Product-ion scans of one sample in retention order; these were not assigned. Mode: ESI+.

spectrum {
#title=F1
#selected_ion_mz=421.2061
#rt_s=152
mz 305.158 intensity 10
mz 363.161 intensity 100
mz 364.163 intensity 10
mz 365.173 intensity 4
}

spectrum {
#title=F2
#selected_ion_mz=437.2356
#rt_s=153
mz 87.042 intensity 1
mz 157.944 intensity 1
mz 203.179 intensity 2
mz 291.116 intensity 1
mz 307.122 intensity 1
mz 317.043 intensity 2
mz 324.248 intensity 1
mz 350.194 intensity 2
mz 376.341 intensity 1
mz 379.120 intensity 3
mz 391.996 intensity 1
mz 392.082 intensity 1
mz 435.217 intensity 6
mz 437.235 intensity 100
}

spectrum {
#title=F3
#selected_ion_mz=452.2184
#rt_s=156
mz 393.209 intensity 55
mz 394.211 intensity 10
mz 452.218 intensity 100
}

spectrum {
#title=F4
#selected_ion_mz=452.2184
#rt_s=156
mz 393.209 intensity 49
mz 394.212 intensity 7
mz 452.219 intensity 100
}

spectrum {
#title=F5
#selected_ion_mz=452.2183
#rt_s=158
mz 393.210 intensity 58
mz 394.214 intensity 8
mz 395.218 intensity 3
mz 452.218 intensity 100
}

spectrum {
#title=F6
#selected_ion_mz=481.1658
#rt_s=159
mz 193.063 intensity 2
mz 200.001 intensity 3
mz 203.040 intensity 3
mz 247.078 intensity 3
mz 251.083 intensity 7
mz 259.072 intensity 3
mz 355.012 intensity 2
mz 393.208 intensity 4
mz 423.145 intensity 5
mz 423.245 intensity 3
mz 424.157 intensity 5
mz 479.175 intensity 2
mz 479.247 intensity 9
mz 481.165 intensity 100
}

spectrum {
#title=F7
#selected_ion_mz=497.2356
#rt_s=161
mz 163.017 intensity 2
mz 173.081 intensity 2
mz 183.077 intensity 2
mz 225.111 intensity 2
mz 317.822 intensity 2
mz 366.258 intensity 2
mz 399.376 intensity 2
mz 407.179 intensity 2
mz 437.237 intensity 8
mz 441.753 intensity 2
mz 456.985 intensity 1
mz 473.149 intensity 1
mz 495.241 intensity 45
mz 497.236 intensity 100
}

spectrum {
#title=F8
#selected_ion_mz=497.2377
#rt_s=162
mz 437.235 intensity 12
mz 438.241 intensity 3
mz 495.240 intensity 100
mz 497.237 intensity 7
}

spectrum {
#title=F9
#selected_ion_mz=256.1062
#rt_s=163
mz 139.054 intensity 9
mz 146.041 intensity 8
mz 148.056 intensity 6
mz 161.063 intensity 19
mz 168.056 intensity 7
mz 174.071 intensity 6
mz 175.076 intensity 6
mz 181.062 intensity 10
mz 183.082 intensity 9
mz 196.088 intensity 9
mz 205.093 intensity 7
mz 227.103 intensity 14
mz 233.063 intensity 10
mz 256.107 intensity 100
}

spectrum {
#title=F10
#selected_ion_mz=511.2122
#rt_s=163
mz 393.211 intensity 4
mz 451.214 intensity 13
mz 452.217 intensity 4
mz 509.220 intensity 100
mz 511.215 intensity 17
}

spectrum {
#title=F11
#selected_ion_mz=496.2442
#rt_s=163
mz 437.236 intensity 61
mz 438.242 intensity 9
mz 496.245 intensity 100
}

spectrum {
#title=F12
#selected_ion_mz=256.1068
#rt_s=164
mz 85.015 intensity 12
mz 148.054 intensity 18
mz 152.060 intensity 11
mz 161.063 intensity 19
mz 163.033 intensity 15
mz 168.055 intensity 29
mz 175.068 intensity 10
mz 195.086 intensity 10
mz 205.091 intensity 42
mz 219.015 intensity 17
mz 227.096 intensity 10
mz 227.116 intensity 11
mz 233.072 intensity 11
mz 256.106 intensity 100
}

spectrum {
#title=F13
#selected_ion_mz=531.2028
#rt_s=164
mz 207.041 intensity 2
mz 233.070 intensity 1
mz 239.084 intensity 2
mz 405.207 intensity 1
mz 455.191 intensity 1
mz 473.197 intensity 33
mz 474.202 intensity 6
mz 475.204 intensity 1
mz 511.191 intensity 4
mz 512.198 intensity 2
mz 513.196 intensity 1
mz 528.192 intensity 2
mz 529.186 intensity 1
mz 531.203 intensity 100
}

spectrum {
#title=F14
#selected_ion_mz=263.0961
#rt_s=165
mz 126.046 intensity 8
mz 146.044 intensity 16
mz 159.049 intensity 14
mz 161.062 intensity 14
mz 168.052 intensity 15
mz 181.060 intensity 18
mz 183.076 intensity 14
mz 189.041 intensity 8
mz 203.075 intensity 15
mz 212.082 intensity 12
mz 225.083 intensity 17
mz 234.095 intensity 21
mz 240.092 intensity 6
mz 263.097 intensity 100
}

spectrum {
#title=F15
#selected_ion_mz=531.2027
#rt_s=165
mz 227.794 intensity 2
mz 333.039 intensity 2
mz 406.226 intensity 3
mz 433.204 intensity 2
mz 446.318 intensity 2
mz 455.201 intensity 2
mz 473.195 intensity 33
mz 474.201 intensity 8
mz 475.195 intensity 2
mz 490.135 intensity 2
mz 513.270 intensity 3
mz 528.296 intensity 7
mz 529.208 intensity 4
mz 531.202 intensity 100
}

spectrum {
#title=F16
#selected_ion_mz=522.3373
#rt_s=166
mz 87.043 intensity 5
mz 89.059 intensity 48
mz 133.085 intensity 50
mz 134.090 intensity 4
mz 175.099 intensity 2
mz 177.112 intensity 21
mz 221.139 intensity 6
mz 265.164 intensity 3
mz 459.280 intensity 4
mz 503.306 intensity 100
mz 504.309 intensity 23
mz 505.313 intensity 5
mz 520.333 intensity 98
mz 522.337 intensity 5
}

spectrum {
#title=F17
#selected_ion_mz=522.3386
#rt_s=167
mz 87.043 intensity 3
mz 89.059 intensity 40
mz 90.062 intensity 3
mz 133.085 intensity 47
mz 177.111 intensity 20
mz 221.138 intensity 6
mz 265.164 intensity 3
mz 309.189 intensity 3
mz 459.278 intensity 4
mz 503.305 intensity 99
mz 504.310 intensity 25
mz 505.310 intensity 7
mz 520.333 intensity 100
mz 522.338 intensity 5
}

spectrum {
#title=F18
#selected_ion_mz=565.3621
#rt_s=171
mz 87.043 intensity 3
mz 89.059 intensity 60
mz 131.068 intensity 4
mz 133.085 intensity 68
mz 134.089 intensity 3
mz 177.111 intensity 25
mz 221.137 intensity 7
mz 265.165 intensity 3
mz 353.213 intensity 4
mz 459.279 intensity 3
mz 547.332 intensity 100
mz 548.335 intensity 29
mz 549.339 intensity 6
mz 565.362 intensity 42
}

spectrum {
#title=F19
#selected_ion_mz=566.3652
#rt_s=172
mz 87.043 intensity 3
mz 89.059 intensity 36
mz 90.063 intensity 4
mz 133.085 intensity 37
mz 134.088 intensity 3
mz 177.112 intensity 17
mz 221.137 intensity 6
mz 265.162 intensity 3
mz 309.190 intensity 2
mz 547.333 intensity 75
mz 548.334 intensity 17
mz 549.337 intensity 3
mz 564.359 intensity 100
mz 566.365 intensity 5
}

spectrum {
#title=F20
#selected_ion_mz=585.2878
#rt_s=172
mz 525.285 intensity 13
mz 526.294 intensity 4
mz 583.294 intensity 100
mz 585.292 intensity 15
}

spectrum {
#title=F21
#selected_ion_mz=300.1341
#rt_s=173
mz 89.058 intensity 21
mz 147.047 intensity 11
mz 168.051 intensity 19
mz 183.076 intensity 16
mz 189.044 intensity 18
mz 205.016 intensity 13
mz 205.087 intensity 19
mz 215.143 intensity 10
mz 227.104 intensity 14
mz 233.060 intensity 11
mz 249.121 intensity 25
mz 251.075 intensity 14
mz 271.127 intensity 17
mz 300.130 intensity 100
}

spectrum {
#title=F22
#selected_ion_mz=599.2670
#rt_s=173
mz 145.099 intensity 3
mz 167.091 intensity 3
mz 191.030 intensity 3
mz 203.063 intensity 3
mz 277.091 intensity 3
mz 283.025 intensity 3
mz 377.104 intensity 4
mz 426.036 intensity 3
mz 434.748 intensity 3
mz 481.266 intensity 6
mz 539.262 intensity 4
mz 597.215 intensity 7
mz 597.266 intensity 28
mz 599.268 intensity 100
}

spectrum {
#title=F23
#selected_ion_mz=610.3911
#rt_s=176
mz 87.044 intensity 2
mz 89.059 intensity 28
mz 131.069 intensity 2
mz 133.085 intensity 29
mz 177.112 intensity 10
mz 221.138 intensity 3
mz 591.357 intensity 44
mz 592.363 intensity 11
mz 593.364 intensity 3
mz 608.385 intensity 100
mz 610.391 intensity 4
}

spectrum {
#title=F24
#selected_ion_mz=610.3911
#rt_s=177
mz 87.044 intensity 3
mz 89.059 intensity 38
mz 133.085 intensity 35
mz 134.088 intensity 3
mz 175.095 intensity 3
mz 177.111 intensity 11
mz 221.137 intensity 4
mz 591.357 intensity 39
mz 592.357 intensity 10
mz 593.365 intensity 3
mz 608.385 intensity 100
mz 610.391 intensity 7
}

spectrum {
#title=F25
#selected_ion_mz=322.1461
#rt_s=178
mz 87.041 intensity 11
mz 136.078 intensity 18
mz 144.083 intensity 13
mz 145.014 intensity 9
mz 164.068 intensity 16
mz 166.089 intensity 10
mz 181.061 intensity 17
mz 182.081 intensity 11
mz 203.076 intensity 9
mz 225.080 intensity 11
mz 251.081 intensity 17
mz 285.169 intensity 8
mz 295.032 intensity 9
mz 322.145 intensity 100
}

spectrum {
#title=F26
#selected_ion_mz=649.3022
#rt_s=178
mz 89.060 intensity 3
mz 174.041 intensity 3
mz 219.945 intensity 3
mz 256.052 intensity 4
mz 289.140 intensity 3
mz 361.141 intensity 3
mz 468.498 intensity 4
mz 590.244 intensity 4
mz 591.277 intensity 4
mz 629.307 intensity 4
mz 630.285 intensity 3
mz 639.861 intensity 3
mz 646.302 intensity 7
mz 649.299 intensity 100
}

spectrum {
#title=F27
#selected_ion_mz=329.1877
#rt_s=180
mz 89.060 intensity 100
mz 103.037 intensity 21
mz 133.086 intensity 54
mz 144.075 intensity 28
mz 146.042 intensity 23
mz 159.037 intensity 13
mz 166.087 intensity 43
mz 168.054 intensity 33
mz 177.112 intensity 20
mz 181.061 intensity 34
mz 203.075 intensity 19
mz 221.139 intensity 23
mz 233.070 intensity 15
mz 247.103 intensity 14
}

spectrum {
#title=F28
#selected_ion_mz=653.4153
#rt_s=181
mz 87.042 intensity 8
mz 89.059 intensity 93
mz 131.070 intensity 8
mz 133.085 intensity 96
mz 134.091 intensity 7
mz 175.096 intensity 5
mz 177.111 intensity 26
mz 178.114 intensity 6
mz 221.140 intensity 8
mz 635.383 intensity 100
mz 636.391 intensity 25
mz 637.393 intensity 9
mz 650.362 intensity 4
mz 653.416 intensity 85
}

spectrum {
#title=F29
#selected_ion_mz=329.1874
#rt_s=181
mz 89.059 intensity 95
mz 124.080 intensity 34
mz 133.085 intensity 100
mz 144.078 intensity 54
mz 164.069 intensity 24
mz 166.090 intensity 53
mz 173.076 intensity 26
mz 177.113 intensity 32
mz 181.062 intensity 38
mz 188.105 intensity 49
mz 221.135 intensity 21
mz 225.089 intensity 32
mz 232.127 intensity 22
mz 269.118 intensity 26
}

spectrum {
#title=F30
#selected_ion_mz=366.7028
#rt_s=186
mz 87.046 intensity 39
mz 89.056 intensity 37
mz 103.038 intensity 100
mz 133.084 intensity 36
mz 151.057 intensity 20
mz 173.079 intensity 41
mz 181.064 intensity 19
mz 191.087 intensity 23
mz 195.093 intensity 39
mz 233.072 intensity 21
mz 293.125 intensity 27
mz 315.154 intensity 27
mz 358.187 intensity 62
mz 359.688 intensity 20
}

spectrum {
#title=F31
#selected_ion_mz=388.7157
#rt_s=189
mz 87.043 intensity 18
mz 89.060 intensity 100
mz 103.037 intensity 52
mz 133.086 intensity 77
mz 144.075 intensity 38
mz 166.088 intensity 20
mz 173.073 intensity 41
mz 188.101 intensity 59
mz 191.076 intensity 15
mz 195.091 intensity 49
mz 210.118 intensity 16
mz 219.125 intensity 15
mz 232.128 intensity 33
mz 381.145 intensity 18
}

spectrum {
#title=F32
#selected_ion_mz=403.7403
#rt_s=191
mz 89.059 intensity 93
mz 133.086 intensity 100
mz 144.077 intensity 33
mz 166.090 intensity 24
mz 177.112 intensity 51
mz 188.104 intensity 57
mz 210.117 intensity 44
mz 221.138 intensity 19
mz 254.147 intensity 14
mz 276.155 intensity 23
mz 384.235 intensity 28
mz 384.738 intensity 17
mz 395.231 intensity 37
mz 395.737 intensity 11
}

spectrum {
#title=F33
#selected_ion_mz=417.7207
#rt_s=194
mz 89.059 intensity 62
mz 103.038 intensity 100
mz 131.070 intensity 16
mz 133.084 intensity 23
mz 144.077 intensity 25
mz 151.064 intensity 12
mz 166.092 intensity 15
mz 173.081 intensity 12
mz 188.101 intensity 16
mz 195.094 intensity 31
mz 210.111 intensity 12
mz 239.119 intensity 14
mz 261.134 intensity 15
mz 283.147 intensity 12
}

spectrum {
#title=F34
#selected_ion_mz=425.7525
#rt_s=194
mz 89.058 intensity 77
mz 133.084 intensity 100
mz 154.027 intensity 12
mz 166.090 intensity 52
mz 177.110 intensity 63
mz 188.101 intensity 22
mz 210.114 intensity 45
mz 221.140 intensity 12
mz 232.129 intensity 23
mz 254.142 intensity 20
mz 265.166 intensity 12
mz 277.097 intensity 13
mz 417.248 intensity 41
mz 417.741 intensity 20
}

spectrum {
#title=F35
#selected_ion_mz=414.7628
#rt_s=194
mz 80.054 intensity 10
mz 89.060 intensity 100
mz 102.067 intensity 14
mz 103.040 intensity 72
mz 104.043 intensity 12
mz 133.084 intensity 55
mz 144.078 intensity 14
mz 146.098 intensity 18
mz 166.089 intensity 18
mz 177.112 intensity 49
mz 199.124 intensity 14
mz 221.139 intensity 35
mz 239.114 intensity 12
mz 413.205 intensity 32
}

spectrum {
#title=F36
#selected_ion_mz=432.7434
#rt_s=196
mz 89.058 intensity 29
mz 103.038 intensity 100
mz 131.068 intensity 29
mz 133.083 intensity 66
mz 144.074 intensity 30
mz 151.065 intensity 30
mz 173.076 intensity 37
mz 177.109 intensity 49
mz 195.098 intensity 34
mz 199.124 intensity 27
mz 217.106 intensity 28
mz 276.155 intensity 31
mz 424.735 intensity 57
mz 431.186 intensity 34
}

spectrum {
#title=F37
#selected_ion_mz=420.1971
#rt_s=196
mz 89.060 intensity 31
mz 103.037 intensity 23
mz 121.083 intensity 6
mz 133.085 intensity 17
mz 147.064 intensity 9
mz 151.069 intensity 11
mz 177.112 intensity 7
mz 199.130 intensity 6
mz 232.123 intensity 5
mz 239.121 intensity 6
mz 261.135 intensity 7
mz 360.222 intensity 5
mz 417.692 intensity 6
mz 420.197 intensity 100
}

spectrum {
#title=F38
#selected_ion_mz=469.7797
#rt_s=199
mz 89.059 intensity 92
mz 102.069 intensity 16
mz 131.065 intensity 13
mz 133.086 intensity 100
mz 134.086 intensity 12
mz 166.088 intensity 49
mz 177.111 intensity 44
mz 188.103 intensity 40
mz 199.127 intensity 16
mz 221.138 intensity 28
mz 232.131 intensity 18
mz 254.147 intensity 13
mz 461.271 intensity 52
mz 461.770 intensity 17
}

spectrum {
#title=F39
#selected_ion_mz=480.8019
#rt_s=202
mz 89.059 intensity 74
mz 102.074 intensity 11
mz 131.071 intensity 10
mz 133.088 intensity 58
mz 144.075 intensity 29
mz 175.099 intensity 13
mz 177.112 intensity 50
mz 188.104 intensity 27
mz 199.122 intensity 18
mz 210.117 intensity 11
mz 232.131 intensity 14
mz 243.142 intensity 17
mz 287.173 intensity 12
mz 479.249 intensity 100
}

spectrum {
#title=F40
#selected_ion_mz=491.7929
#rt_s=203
mz 89.058 intensity 49
mz 133.086 intensity 100
mz 166.088 intensity 34
mz 177.109 intensity 31
mz 188.105 intensity 54
mz 210.113 intensity 14
mz 221.140 intensity 14
mz 254.144 intensity 17
mz 265.166 intensity 14
mz 276.154 intensity 18
mz 480.801 intensity 25
mz 483.277 intensity 60
mz 483.727 intensity 19
mz 483.786 intensity 34
}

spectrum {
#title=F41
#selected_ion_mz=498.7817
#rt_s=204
mz 89.059 intensity 100
mz 118.090 intensity 24
mz 131.064 intensity 23
mz 133.087 intensity 65
mz 175.096 intensity 23
mz 177.113 intensity 38
mz 210.113 intensity 21
mz 221.135 intensity 36
mz 254.143 intensity 33
mz 398.322 intensity 27
mz 487.794 intensity 29
mz 490.262 intensity 33
mz 490.784 intensity 25
mz 497.201 intensity 30
}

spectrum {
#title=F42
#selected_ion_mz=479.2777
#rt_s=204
mz 80.054 intensity 11
mz 86.062 intensity 11
mz 89.058 intensity 100
mz 103.037 intensity 56
mz 103.075 intensity 14
mz 124.079 intensity 18
mz 133.090 intensity 48
mz 155.100 intensity 17
mz 177.110 intensity 25
mz 199.131 intensity 19
mz 228.123 intensity 12
mz 243.151 intensity 16
mz 349.184 intensity 19
mz 384.665 intensity 13
}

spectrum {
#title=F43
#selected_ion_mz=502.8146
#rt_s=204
mz 87.043 intensity 15
mz 89.059 intensity 100
mz 133.085 intensity 73
mz 155.100 intensity 12
mz 166.088 intensity 20
mz 177.110 intensity 31
mz 188.102 intensity 19
mz 199.127 intensity 19
mz 210.117 intensity 34
mz 221.141 intensity 24
mz 243.153 intensity 21
mz 265.166 intensity 19
mz 494.297 intensity 17
mz 501.260 intensity 86
}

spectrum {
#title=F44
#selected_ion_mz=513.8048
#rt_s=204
mz 89.060 intensity 100
mz 133.085 intensity 95
mz 166.087 intensity 34
mz 177.112 intensity 26
mz 188.102 intensity 29
mz 189.044 intensity 19
mz 210.118 intensity 29
mz 232.128 intensity 19
mz 276.154 intensity 21
mz 491.249 intensity 24
mz 502.821 intensity 31
mz 505.296 intensity 79
mz 505.803 intensity 55
mz 513.800 intensity 43
}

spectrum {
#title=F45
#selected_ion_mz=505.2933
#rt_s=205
mz 89.059 intensity 100
mz 103.040 intensity 40
mz 133.084 intensity 61
mz 134.089 intensity 12
mz 166.087 intensity 12
mz 177.113 intensity 45
mz 191.091 intensity 16
mz 199.125 intensity 12
mz 210.118 intensity 28
mz 217.103 intensity 13
mz 221.138 intensity 11
mz 261.132 intensity 16
mz 474.247 intensity 12
mz 502.274 intensity 13
}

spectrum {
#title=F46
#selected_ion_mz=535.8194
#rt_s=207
mz 87.045 intensity 15
mz 89.058 intensity 100
mz 124.082 intensity 21
mz 133.082 intensity 46
mz 166.090 intensity 19
mz 177.112 intensity 32
mz 188.105 intensity 38
mz 254.138 intensity 22
mz 524.824 intensity 21
mz 525.332 intensity 15
mz 527.309 intensity 38
mz 527.815 intensity 16
mz 533.347 intensity 21
mz 535.816 intensity 32
}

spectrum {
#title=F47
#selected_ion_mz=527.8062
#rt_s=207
mz 80.054 intensity 14
mz 89.058 intensity 56
mz 103.043 intensity 15
mz 122.064 intensity 19
mz 133.086 intensity 100
mz 134.088 intensity 23
mz 144.079 intensity 14
mz 155.101 intensity 18
mz 166.088 intensity 18
mz 177.110 intensity 31
mz 188.101 intensity 36
mz 199.123 intensity 25
mz 210.115 intensity 29
mz 232.127 intensity 27
}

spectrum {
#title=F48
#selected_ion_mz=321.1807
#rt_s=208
mz 83.085 intensity 15
mz 108.080 intensity 25
mz 126.092 intensity 16
mz 136.076 intensity 22
mz 150.091 intensity 41
mz 168.101 intensity 73
mz 178.086 intensity 62
mz 196.094 intensity 38
mz 233.164 intensity 12
mz 275.173 intensity 30
mz 293.184 intensity 40
mz 303.171 intensity 100
mz 304.176 intensity 22
mz 321.183 intensity 69
}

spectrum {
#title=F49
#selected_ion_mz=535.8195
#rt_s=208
mz 89.058 intensity 100
mz 103.041 intensity 28
mz 133.087 intensity 66
mz 134.087 intensity 14
mz 177.114 intensity 69
mz 188.104 intensity 43
mz 191.095 intensity 14
mz 221.142 intensity 21
mz 232.128 intensity 25
mz 243.154 intensity 19
mz 276.176 intensity 15
mz 527.302 intensity 50
mz 533.771 intensity 15
mz 535.813 intensity 22
}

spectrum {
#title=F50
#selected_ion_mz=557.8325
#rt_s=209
mz 89.059 intensity 80
mz 133.083 intensity 45
mz 144.078 intensity 20
mz 177.111 intensity 51
mz 188.105 intensity 40
mz 232.131 intensity 26
mz 254.139 intensity 25
mz 276.153 intensity 22
mz 546.846 intensity 33
mz 549.318 intensity 61
mz 549.822 intensity 86
mz 550.332 intensity 26
mz 555.360 intensity 22
mz 557.833 intensity 100
}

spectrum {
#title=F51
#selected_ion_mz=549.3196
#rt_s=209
mz 89.060 intensity 71
mz 102.067 intensity 26
mz 133.085 intensity 100
mz 144.078 intensity 17
mz 155.100 intensity 34
mz 175.097 intensity 26
mz 177.111 intensity 50
mz 188.103 intensity 24
mz 210.112 intensity 22
mz 232.132 intensity 45
mz 265.163 intensity 18
mz 276.156 intensity 18
mz 538.308 intensity 19
mz 546.278 intensity 34
}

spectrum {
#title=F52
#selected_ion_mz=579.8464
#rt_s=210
mz 87.043 intensity 22
mz 89.058 intensity 52
mz 133.083 intensity 36
mz 166.089 intensity 29
mz 177.111 intensity 63
mz 221.136 intensity 23
mz 232.127 intensity 25
mz 563.264 intensity 22
mz 568.848 intensity 40
mz 571.325 intensity 50
mz 571.840 intensity 32
mz 577.877 intensity 24
mz 578.300 intensity 40
mz 579.845 intensity 100
}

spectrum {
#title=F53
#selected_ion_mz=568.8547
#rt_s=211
mz 89.059 intensity 68
mz 117.087 intensity 20
mz 124.082 intensity 27
mz 133.082 intensity 36
mz 166.091 intensity 23
mz 177.113 intensity 97
mz 210.121 intensity 16
mz 221.136 intensity 64
mz 232.128 intensity 18
mz 254.144 intensity 24
mz 265.167 intensity 21
mz 283.166 intensity 16
mz 567.298 intensity 100
mz 568.855 intensity 14
}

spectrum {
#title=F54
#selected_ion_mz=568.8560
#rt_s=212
mz 89.059 intensity 89
mz 131.069 intensity 12
mz 133.085 intensity 100
mz 155.100 intensity 15
mz 166.091 intensity 31
mz 177.113 intensity 96
mz 178.120 intensity 12
mz 199.125 intensity 16
mz 221.142 intensity 24
mz 265.166 intensity 16
mz 320.687 intensity 12
mz 395.232 intensity 13
mz 560.339 intensity 16
mz 567.295 intensity 39
}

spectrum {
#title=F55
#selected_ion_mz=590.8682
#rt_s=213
mz 89.058 intensity 100
mz 90.062 intensity 10
mz 125.028 intensity 9
mz 133.086 intensity 88
mz 166.089 intensity 19
mz 177.112 intensity 51
mz 210.114 intensity 12
mz 222.144 intensity 13
mz 232.131 intensity 22
mz 265.168 intensity 10
mz 413.081 intensity 10
mz 587.346 intensity 11
mz 589.317 intensity 65
mz 590.867 intensity 16
}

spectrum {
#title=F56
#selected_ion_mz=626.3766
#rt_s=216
mz 89.059 intensity 13
mz 90.063 intensity 5
mz 124.080 intensity 5
mz 133.086 intensity 12
mz 155.099 intensity 5
mz 177.113 intensity 9
mz 221.138 intensity 5
mz 243.153 intensity 6
mz 245.934 intensity 5
mz 541.005 intensity 6
mz 622.020 intensity 8
mz 623.032 intensity 100
mz 623.876 intensity 6
mz 624.032 intensity 29
}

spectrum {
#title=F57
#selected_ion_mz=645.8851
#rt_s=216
mz 89.059 intensity 100
mz 133.085 intensity 99
mz 177.116 intensity 28
mz 188.102 intensity 58
mz 189.046 intensity 21
mz 331.159 intensity 22
mz 596.224 intensity 22
mz 634.897 intensity 90
mz 635.391 intensity 40
mz 637.369 intensity 35
mz 637.878 intensity 30
mz 643.411 intensity 35
mz 644.001 intensity 28
mz 645.887 intensity 91
}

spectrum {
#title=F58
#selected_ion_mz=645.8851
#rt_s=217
mz 89.059 intensity 33
mz 124.079 intensity 19
mz 133.084 intensity 20
mz 166.091 intensity 18
mz 188.098 intensity 21
mz 254.137 intensity 18
mz 634.891 intensity 25
mz 635.389 intensity 19
mz 637.374 intensity 22
mz 637.869 intensity 17
mz 643.408 intensity 18
mz 643.897 intensity 22
mz 644.018 intensity 28
mz 645.884 intensity 100
}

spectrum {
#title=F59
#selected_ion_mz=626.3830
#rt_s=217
mz 89.060 intensity 7
mz 133.084 intensity 14
mz 177.111 intensity 14
mz 199.125 intensity 8
mz 245.936 intensity 9
mz 269.933 intensity 4
mz 323.160 intensity 8
mz 476.990 intensity 4
mz 479.000 intensity 7
mz 541.003 intensity 5
mz 542.010 intensity 4
mz 559.024 intensity 5
mz 623.030 intensity 100
mz 624.033 intensity 38
}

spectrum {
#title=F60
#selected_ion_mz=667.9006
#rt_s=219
mz 89.060 intensity 100
mz 133.085 intensity 98
mz 177.106 intensity 46
mz 199.128 intensity 31
mz 222.139 intensity 36
mz 232.077 intensity 36
mz 320.680 intensity 34
mz 618.183 intensity 31
mz 656.896 intensity 48
mz 657.406 intensity 41
mz 659.382 intensity 45
mz 659.906 intensity 67
mz 665.421 intensity 82
mz 665.916 intensity 43
}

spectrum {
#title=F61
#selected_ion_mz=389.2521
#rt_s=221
mz 119.051 intensity 2
mz 170.039 intensity 3
mz 173.129 intensity 2
mz 175.071 intensity 3
mz 182.123 intensity 3
mz 195.057 intensity 3
mz 244.012 intensity 3
mz 273.043 intensity 3
mz 274.021 intensity 2
mz 301.143 intensity 3
mz 316.832 intensity 2
mz 370.899 intensity 2
mz 387.236 intensity 15
mz 389.249 intensity 100
}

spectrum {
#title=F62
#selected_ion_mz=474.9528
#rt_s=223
mz 87.042 intensity 17
mz 89.058 intensity 45
mz 102.067 intensity 25
mz 124.955 intensity 10
mz 133.086 intensity 100
mz 144.074 intensity 10
mz 146.098 intensity 11
mz 155.097 intensity 42
mz 168.106 intensity 11
mz 177.109 intensity 50
mz 199.123 intensity 28
mz 204.071 intensity 11
mz 211.108 intensity 11
mz 254.141 intensity 19
}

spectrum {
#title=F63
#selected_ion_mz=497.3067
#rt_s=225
mz 89.059 intensity 100
mz 102.067 intensity 34
mz 133.084 intensity 54
mz 144.078 intensity 16
mz 146.094 intensity 15
mz 155.100 intensity 19
mz 166.090 intensity 15
mz 177.108 intensity 38
mz 188.095 intensity 22
mz 215.128 intensity 16
mz 221.139 intensity 27
mz 254.150 intensity 20
mz 327.202 intensity 22
mz 495.294 intensity 15
}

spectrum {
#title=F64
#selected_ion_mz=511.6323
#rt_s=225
mz 89.061 intensity 69
mz 133.087 intensity 100
mz 148.034 intensity 20
mz 175.092 intensity 24
mz 176.097 intensity 24
mz 177.112 intensity 47
mz 188.102 intensity 40
mz 207.072 intensity 22
mz 221.115 intensity 39
mz 241.112 intensity 23
mz 276.154 intensity 22
mz 286.109 intensity 27
mz 481.260 intensity 22
mz 509.325 intensity 24
}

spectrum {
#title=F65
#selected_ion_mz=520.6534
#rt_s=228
mz 89.059 intensity 75
mz 102.064 intensity 17
mz 131.069 intensity 17
mz 133.085 intensity 100
mz 146.094 intensity 19
mz 155.100 intensity 44
mz 164.102 intensity 15
mz 166.088 intensity 16
mz 168.115 intensity 23
mz 177.111 intensity 81
mz 190.120 intensity 21
mz 221.141 intensity 25
mz 516.299 intensity 18
mz 518.276 intensity 17
}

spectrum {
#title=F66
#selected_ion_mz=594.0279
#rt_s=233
mz 89.059 intensity 96
mz 113.058 intensity 12
mz 124.080 intensity 17
mz 131.069 intensity 14
mz 132.166 intensity 12
mz 133.086 intensity 100
mz 155.096 intensity 19
mz 168.109 intensity 12
mz 177.111 intensity 45
mz 199.133 intensity 11
mz 221.137 intensity 31
mz 232.128 intensity 19
mz 265.164 intensity 29
mz 591.650 intensity 21
}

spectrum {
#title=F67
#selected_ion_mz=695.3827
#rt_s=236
mz 89.059 intensity 9
mz 115.999 intensity 8
mz 157.083 intensity 8
mz 243.107 intensity 8
mz 322.118 intensity 10
mz 325.153 intensity 7
mz 327.037 intensity 7
mz 399.208 intensity 8
mz 488.589 intensity 9
mz 630.377 intensity 9
mz 683.893 intensity 9
mz 691.882 intensity 8
mz 692.427 intensity 9
mz 695.388 intensity 100
}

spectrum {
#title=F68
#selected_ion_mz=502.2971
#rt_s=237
mz 131.076 intensity 12
mz 134.086 intensity 20
mz 164.923 intensity 11
mz 177.112 intensity 15
mz 215.784 intensity 11
mz 232.129 intensity 11
mz 343.140 intensity 11
mz 345.148 intensity 15
mz 362.106 intensity 10
mz 366.200 intensity 10
mz 382.349 intensity 69
mz 383.351 intensity 62
mz 452.894 intensity 11
mz 502.299 intensity 100
}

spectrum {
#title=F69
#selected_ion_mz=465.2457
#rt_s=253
mz 102.069 intensity 12
mz 187.152 intensity 8
mz 249.148 intensity 7
mz 295.246 intensity 10
mz 360.074 intensity 11
mz 371.260 intensity 8
mz 384.433 intensity 9
mz 385.288 intensity 8
mz 400.216 intensity 7
mz 401.217 intensity 8
mz 407.206 intensity 8
mz 445.243 intensity 9
mz 463.266 intensity 7
mz 465.245 intensity 100
}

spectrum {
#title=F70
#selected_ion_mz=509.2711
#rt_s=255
mz 89.061 intensity 10
mz 129.051 intensity 9
mz 144.104 intensity 9
mz 145.121 intensity 7
mz 146.096 intensity 9
mz 223.086 intensity 7
mz 228.111 intensity 11
mz 253.195 intensity 8
mz 388.199 intensity 11
mz 403.208 intensity 9
mz 413.152 intensity 7
mz 473.311 intensity 7
mz 507.258 intensity 11
mz 509.269 intensity 100
}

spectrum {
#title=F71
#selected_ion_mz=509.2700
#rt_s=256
mz 89.062 intensity 13
mz 143.108 intensity 9
mz 168.984 intensity 10
mz 226.090 intensity 10
mz 270.190 intensity 9
mz 317.026 intensity 9
mz 317.172 intensity 10
mz 393.112 intensity 9
mz 415.241 intensity 10
mz 425.981 intensity 9
mz 487.238 intensity 14
mz 506.612 intensity 9
mz 507.258 intensity 9
mz 509.277 intensity 100
}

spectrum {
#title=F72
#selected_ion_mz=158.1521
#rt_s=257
mz 83.047 intensity 8
mz 97.064 intensity 10
mz 110.975 intensity 6
mz 135.943 intensity 8
mz 140.997 intensity 10
mz 158.154 intensity 100
}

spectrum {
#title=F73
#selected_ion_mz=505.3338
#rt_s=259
mz 133.088 intensity 3
mz 148.047 intensity 3
mz 205.162 intensity 3
mz 245.003 intensity 3
mz 308.935 intensity 3
mz 309.146 intensity 3
mz 313.960 intensity 4
mz 337.205 intensity 4
mz 356.191 intensity 3
mz 359.169 intensity 3
mz 381.035 intensity 3
mz 391.174 intensity 5
mz 502.268 intensity 5
mz 505.336 intensity 100
}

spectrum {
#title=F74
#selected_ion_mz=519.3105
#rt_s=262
mz 164.984 intensity 8
mz 169.078 intensity 8
mz 200.792 intensity 9
mz 225.065 intensity 16
mz 276.984 intensity 9
mz 289.154 intensity 8
mz 297.040 intensity 9
mz 319.238 intensity 12
mz 320.018 intensity 9
mz 447.297 intensity 20
mz 448.301 intensity 16
mz 487.836 intensity 11
mz 498.274 intensity 10
mz 519.318 intensity 100
}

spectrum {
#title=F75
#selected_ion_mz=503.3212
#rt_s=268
mz 128.043 intensity 11
mz 159.100 intensity 10
mz 175.135 intensity 11
mz 255.103 intensity 10
mz 260.962 intensity 10
mz 300.122 intensity 12
mz 429.305 intensity 11
mz 432.989 intensity 11
mz 442.141 intensity 10
mz 454.490 intensity 10
mz 464.127 intensity 9
mz 471.437 intensity 10
mz 500.199 intensity 11
mz 503.317 intensity 100
}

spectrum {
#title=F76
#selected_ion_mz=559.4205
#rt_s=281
mz 117.090 intensity 65
mz 169.012 intensity 29
mz 175.137 intensity 35
mz 233.173 intensity 51
mz 234.185 intensity 39
mz 291.217 intensity 23
mz 292.222 intensity 23
mz 296.924 intensity 23
mz 479.317 intensity 32
mz 481.203 intensity 27
mz 493.234 intensity 27
mz 517.026 intensity 26
mz 541.390 intensity 100
mz 542.391 intensity 24
}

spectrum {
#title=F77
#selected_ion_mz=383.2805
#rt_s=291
mz 128.968 intensity 7
mz 133.088 intensity 9
mz 137.097 intensity 9
mz 171.137 intensity 100
mz 172.142 intensity 29
mz 225.000 intensity 7
mz 243.129 intensity 5
mz 247.167 intensity 6
mz 273.190 intensity 8
mz 324.156 intensity 5
mz 327.197 intensity 6
mz 365.254 intensity 14
mz 378.719 intensity 8
mz 381.188 intensity 8
}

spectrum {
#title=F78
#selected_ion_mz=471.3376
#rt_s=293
mz 89.059 intensity 4
mz 171.137 intensity 100
mz 172.141 intensity 9
mz 177.115 intensity 3
mz 347.241 intensity 3
mz 453.307 intensity 17
mz 454.310 intensity 3
mz 468.224 intensity 2
mz 469.215 intensity 4
mz 471.333 intensity 6
}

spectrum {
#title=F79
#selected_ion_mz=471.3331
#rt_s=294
mz 89.058 intensity 10
mz 133.081 intensity 5
mz 143.032 intensity 4
mz 162.100 intensity 3
mz 171.138 intensity 100
mz 172.142 intensity 11
mz 291.054 intensity 3
mz 299.203 intensity 3
mz 417.133 intensity 3
mz 453.302 intensity 25
mz 454.313 intensity 9
mz 469.210 intensity 8
mz 469.303 intensity 4
mz 471.337 intensity 7
}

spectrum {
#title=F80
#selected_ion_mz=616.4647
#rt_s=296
mz 117.089 intensity 49
mz 131.070 intensity 38
mz 186.961 intensity 47
mz 227.924 intensity 48
mz 245.940 intensity 41
mz 289.940 intensity 41
mz 291.939 intensity 65
mz 331.952 intensity 36
mz 351.964 intensity 35
mz 393.973 intensity 40
mz 413.978 intensity 47
mz 475.991 intensity 49
mz 540.014 intensity 39
mz 616.457 intensity 100
}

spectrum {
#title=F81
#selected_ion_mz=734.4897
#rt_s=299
mz 133.087 intensity 15
mz 171.136 intensity 100
mz 172.141 intensity 10
mz 177.110 intensity 7
mz 230.989 intensity 7
mz 310.213 intensity 8
mz 343.139 intensity 17
mz 413.121 intensity 8
mz 430.125 intensity 7
mz 494.052 intensity 8
mz 672.003 intensity 8
mz 686.932 intensity 7
mz 732.411 intensity 21
mz 734.494 intensity 55
}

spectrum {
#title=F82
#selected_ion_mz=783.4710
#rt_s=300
mz 86.095 intensity 7
mz 133.086 intensity 8
mz 161.133 intensity 6
mz 171.140 intensity 14
mz 172.135 intensity 9
mz 263.180 intensity 8
mz 343.133 intensity 11
mz 378.713 intensity 8
mz 556.128 intensity 13
mz 736.378 intensity 7
mz 765.344 intensity 7
mz 779.513 intensity 7
mz 780.521 intensity 7
mz 783.481 intensity 100
}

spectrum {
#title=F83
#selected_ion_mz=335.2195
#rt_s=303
mz 123.121 intensity 3
mz 205.146 intensity 7
mz 207.175 intensity 5
mz 252.990 intensity 6
mz 273.078 intensity 7
mz 273.222 intensity 4
mz 279.238 intensity 5
mz 289.897 intensity 4
mz 296.816 intensity 3
mz 328.994 intensity 4
mz 333.197 intensity 5
mz 335.217 intensity 100
}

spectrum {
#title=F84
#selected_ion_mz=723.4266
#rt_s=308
mz 177.128 intensity 10
mz 181.107 intensity 9
mz 259.103 intensity 12
mz 271.221 intensity 9
mz 355.271 intensity 14
mz 373.281 intensity 15
mz 408.298 intensity 14
mz 411.249 intensity 80
mz 412.264 intensity 31
mz 413.267 intensity 100
mz 414.268 intensity 16
mz 415.272 intensity 14
mz 423.187 intensity 17
mz 704.304 intensity 11
}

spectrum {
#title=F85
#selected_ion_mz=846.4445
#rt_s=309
mz 119.084 intensity 85
mz 135.081 intensity 24
mz 281.142 intensity 12
mz 415.147 intensity 8
mz 415.214 intensity 100
mz 416.216 intensity 27
mz 417.211 intensity 14
mz 432.238 intensity 57
mz 433.243 intensity 17
mz 437.192 intensity 79
mz 438.188 intensity 9
mz 744.214 intensity 10
mz 747.117 intensity 10
mz 843.369 intensity 9
}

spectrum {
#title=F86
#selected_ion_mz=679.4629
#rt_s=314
mz 171.009 intensity 2
mz 180.910 intensity 2
mz 188.103 intensity 3
mz 225.163 intensity 3
mz 335.173 intensity 2
mz 336.175 intensity 2
mz 341.140 intensity 2
mz 353.178 intensity 2
mz 357.146 intensity 2
mz 371.152 intensity 2
mz 449.155 intensity 2
mz 635.648 intensity 2
mz 657.265 intensity 3
mz 679.462 intensity 100
}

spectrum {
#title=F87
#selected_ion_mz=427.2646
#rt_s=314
mz 97.099 intensity 6
mz 123.126 intensity 6
mz 179.186 intensity 5
mz 211.199 intensity 8
mz 229.175 intensity 6
mz 254.247 intensity 9
mz 255.255 intensity 7
mz 285.240 intensity 100
mz 286.242 intensity 18
mz 365.206 intensity 10
mz 408.248 intensity 8
mz 409.266 intensity 6
mz 425.267 intensity 6
mz 427.270 intensity 7
}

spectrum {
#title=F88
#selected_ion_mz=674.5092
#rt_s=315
mz 108.889 intensity 28
mz 117.090 intensity 38
mz 118.094 intensity 36
mz 175.136 intensity 20
mz 212.075 intensity 21
mz 217.014 intensity 19
mz 233.167 intensity 39
mz 291.222 intensity 21
mz 361.185 intensity 19
mz 407.298 intensity 35
mz 582.331 intensity 24
mz 633.177 intensity 19
mz 657.492 intensity 54
mz 674.511 intensity 100
}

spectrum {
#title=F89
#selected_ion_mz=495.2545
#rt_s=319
mz 87.042 intensity 21
mz 119.085 intensity 22
mz 135.082 intensity 10
mz 137.088 intensity 11
mz 161.126 intensity 10
mz 175.146 intensity 24
mz 184.072 intensity 18
mz 315.021 intensity 14
mz 317.169 intensity 11
mz 377.206 intensity 14
mz 425.286 intensity 12
mz 436.243 intensity 11
mz 493.238 intensity 25
mz 495.257 intensity 100
}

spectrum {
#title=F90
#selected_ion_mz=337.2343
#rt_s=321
mz 147.121 intensity 9
mz 151.094 intensity 4
mz 152.076 intensity 4
mz 171.139 intensity 5
mz 195.139 intensity 6
mz 263.177 intensity 5
mz 279.191 intensity 6
mz 335.178 intensity 6
mz 335.212 intensity 4
mz 337.237 intensity 100
}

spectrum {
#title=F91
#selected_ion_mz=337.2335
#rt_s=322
mz 81.068 intensity 12
mz 89.059 intensity 9
mz 157.102 intensity 11
mz 171.117 intensity 12
mz 182.054 intensity 12
mz 223.088 intensity 12
mz 259.199 intensity 8
mz 297.267 intensity 9
mz 318.047 intensity 7
mz 335.112 intensity 10
mz 335.141 intensity 8
mz 337.236 intensity 100
}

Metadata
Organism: Homo sapiens
Instrument: maXis impact HD
This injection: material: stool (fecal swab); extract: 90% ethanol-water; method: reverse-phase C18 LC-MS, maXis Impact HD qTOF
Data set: American Gut Phase 1 - Metabolomics
